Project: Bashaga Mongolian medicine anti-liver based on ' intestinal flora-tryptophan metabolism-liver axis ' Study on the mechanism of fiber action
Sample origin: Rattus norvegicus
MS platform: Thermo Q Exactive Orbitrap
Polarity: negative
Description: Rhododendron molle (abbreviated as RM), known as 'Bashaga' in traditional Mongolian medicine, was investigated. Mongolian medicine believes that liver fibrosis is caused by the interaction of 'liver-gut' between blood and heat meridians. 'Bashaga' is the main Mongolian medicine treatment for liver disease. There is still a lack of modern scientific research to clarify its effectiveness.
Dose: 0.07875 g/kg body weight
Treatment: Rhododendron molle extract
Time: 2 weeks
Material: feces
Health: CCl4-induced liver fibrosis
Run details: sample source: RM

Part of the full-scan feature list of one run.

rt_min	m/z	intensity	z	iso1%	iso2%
3.91	461.3234	2.1e5	-	-	-
3.91	265.1444	2.1e5	-	-	-
3.91	408.2238	2.0e5	-	-	-
3.91	425.1848	1.7e5	-	-	-
3.91	851.3858	1.7e5	-	-	-
3.91	228.0745	1.6e5	-	-	-
3.91	569.3329	1.4e5	-	-	-
3.91	499.2007	1.2e5	-	-	-
3.91	407.2079	1.2e5	-	-	-
3.91	473.2775	1.2e5	-	-	-
3.91	533.2959	1.1e5	-	-	-
3.91	555.3172	9.8e4	-	-	-
3.95	339.1810	3.5e5	-	-	-
3.95	651.2913	3.1e5	-	-	-
3.95	483.2370	2.2e5	-	-	-
3.95	301.1080	2.0e5	-	-	-
3.95	629.2237	2.0e5	-	-	-
3.95	373.1867	2.0e5	-	-	-
3.95	417.1950	2.0e5	-	-	-
3.95	585.3094	1.9e5	-	-	-
3.95	259.1813	1.7e5	-	-	-
3.95	498.2822	1.7e5	-	-	-
3.95	555.3533	1.7e5	-	-	-
3.95	945.3938	1.5e5	-	-	-
3.95	450.2347	1.5e5	-	-	-
3.95	571.2941	1.4e5	-	-	-
3.95	539.1923	1.3e5	-	-	-
3.95	397.2228	1.1e5	-	-	-
3.95	253.1443	8.7e4	-	-	-
3.98	581.1661	5.3e5	1	33	-
3.98	515.3128	4.8e5	1	30	-
3.98	885.4276	4.7e5	-	-	-
3.98	419.0806	4.4e5	-	-	-
3.98	948.4236	4.1e5	-	-	-
3.98	445.2263	4.0e5	-	-	-
3.98	437.2541	3.9e5	1	26	-
3.98	687.2698	3.8e5	-	-	-
3.98	599.2133	3.8e5	-	-	-
3.98	235.0643	3.7e5	-	-	-
3.98	569.2026	3.5e5	-	-	-
3.98	413.1636	2.5e5	-	-	-
3.98	431.2290	2.2e5	-	-	-
3.98	507.2960	2.1e5	-	-	-
3.98	325.2019	2.0e5	-	-	-
3.98	555.2636	1.8e5	-	-	-
3.98	529.2837	1.7e5	-	-	-
3.98	544.3127	1.7e5	-	-	-
3.98	605.1634	1.7e5	-	-	-
3.98	463.2908	1.7e5	-	-	-
3.98	377.2910	1.5e5	-	-	-
3.98	465.2487	1.5e5	-	-	-
3.98	522.3150	1.0e5	-	-	-
4.02	429.2518	2.5e5	-	-	-
4.02	470.2291	2.2e5	-	-	-
4.02	632.1981	2.1e5	-	-	-
4.02	331.1551	1.9e5	-	-	-
4.02	376.1483	1.8e5	-	-	-
4.02	638.2800	1.8e5	-	-	-
4.02	605.2981	1.8e5	-	-	-
4.02	689.2853	1.8e5	-	-	-
4.02	413.2175	9.6e4	-	-	-
4.06	443.3126	5.2e5	-	-	-
4.06	569.2792	5.1e5	-	-	-
4.06	439.2827	4.9e5	-	-	-
4.06	430.2266	4.3e5	-	-	-
4.06	377.1242	3.4e5	-	-	-
4.06	549.3067	2.9e5	-	-	-
4.06	385.1325	2.5e5	-	-	-
4.06	343.1189	2.4e5	-	-	-
4.06	460.3027	1.9e5	-	-	-
4.06	451.2001	1.6e5	-	-	-
4.06	329.1969	1.6e5	-	-	-
4.06	457.1898	1.6e5	-	-	-
4.06	553.3743	1.5e5	-	-	-
4.06	325.1654	1.1e5	-	-	-
4.06	415.2335	9.8e4	-	-	-
4.06	417.2278	9.6e4	-	-	-
4.09	375.2753	5.2e5	1	28	-
4.09	509.3118	4.4e5	1	42	-
4.09	505.3177	3.9e5	1	46	-
4.09	379.2490	3.8e5	-	-	-
4.09	301.2018	3.6e5	-	-	-
4.09	635.2600	3.4e5	-	-	-
4.09	363.2385	3.4e5	-	-	-
4.09	521.3121	3.0e5	-	-	-
4.09	369.2281	3.0e5	-	-	-
4.09	267.1600	2.7e5	-	-	-
4.09	525.3432	2.3e5	-	-	-
4.09	483.2056	2.2e5	-	-	-
4.09	419.3127	1.8e5	-	-	-
4.09	545.2787	1.8e5	-	-	-
4.09	603.3203	1.6e5	-	-	-
4.09	627.2082	1.5e5	-	-	-
4.09	406.1146	1.5e5	-	-	-
4.09	555.2246	1.4e5	-	-	-
4.09	484.2548	1.4e5	-	-	-
4.09	505.2811	1.3e5	-	-	-
4.09	438.2709	1.2e5	-	-	-
4.09	371.1531	1.2e5	-	-	-
4.09	557.2781	1.2e5	-	-	-
